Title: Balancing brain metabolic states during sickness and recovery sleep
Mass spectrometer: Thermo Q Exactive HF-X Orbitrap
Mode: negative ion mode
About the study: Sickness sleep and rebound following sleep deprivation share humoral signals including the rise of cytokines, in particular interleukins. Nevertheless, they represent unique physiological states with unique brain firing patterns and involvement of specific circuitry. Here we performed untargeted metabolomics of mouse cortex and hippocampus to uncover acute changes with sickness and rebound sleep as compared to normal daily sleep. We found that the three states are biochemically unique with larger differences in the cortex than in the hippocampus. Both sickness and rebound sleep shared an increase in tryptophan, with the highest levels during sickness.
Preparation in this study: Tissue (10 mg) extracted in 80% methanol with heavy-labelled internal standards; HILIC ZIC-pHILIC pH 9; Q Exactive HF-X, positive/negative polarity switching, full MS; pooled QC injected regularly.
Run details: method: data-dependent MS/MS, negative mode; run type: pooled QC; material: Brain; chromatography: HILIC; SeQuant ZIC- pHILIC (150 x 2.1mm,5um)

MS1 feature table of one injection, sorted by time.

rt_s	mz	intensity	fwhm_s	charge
562	174.0501	1.7e6	8	-
562	174.0550	1.3e6	5	-
562	429.1041	7.5e5	5	-
562	96.9929	5.4e5	8	-
563	115.0762	4.9e6	3	-
563	137.0405	4.1e6	10	-
563	273.0380	2.0e6	8	-
563	134.0343	1.3e6	8	-
563	205.9603	1.2e6	9	-
563	313.9737	1.2e6	9	-
563	174.0006	8.2e5	8	-
564	225.0992	4.9e6	5	1
564	89.0243	2.0e6	32	-
564	371.0706	2.0e6	8	1
564	271.9715	1.0e6	12	-
564	320.9871	9.6e5	8	-
564	132.0173	9.3e5	6	-
564	174.0128	7.0e5	11	-
565	231.9553	3.2e6	8	-
565	115.9205	2.4e6	9	-
565	274.9659	2.4e6	11	1
565	132.0274	8.6e5	6	-
565	161.0453	8.1e5	10	-
565	99.9257	7.8e5	8	-
565	411.0784	6.0e5	8	-
565	143.9756	1.1e6	8	-
566	93.0345	5.8e6	16	-
566	121.0293	5.0e6	4	-
566	133.0334	4.4e6	4	-
567	386.0620	5.6e5	5	-
568	138.0195	4.5e6	6	-
568	346.0545	2.9e6	7	1
568	118.9181	5.4e5	34	-
569	194.9056	5.4e6	4	-
569	112.0515	3.8e6	10	-
569	248.9836	7.9e5	8	-
569	304.0438	7.4e5	6	-
569	78.9590	3.8e6	16	-
569	156.9459	1.4e6	50	-
569	268.9371	8.1e5	8	-
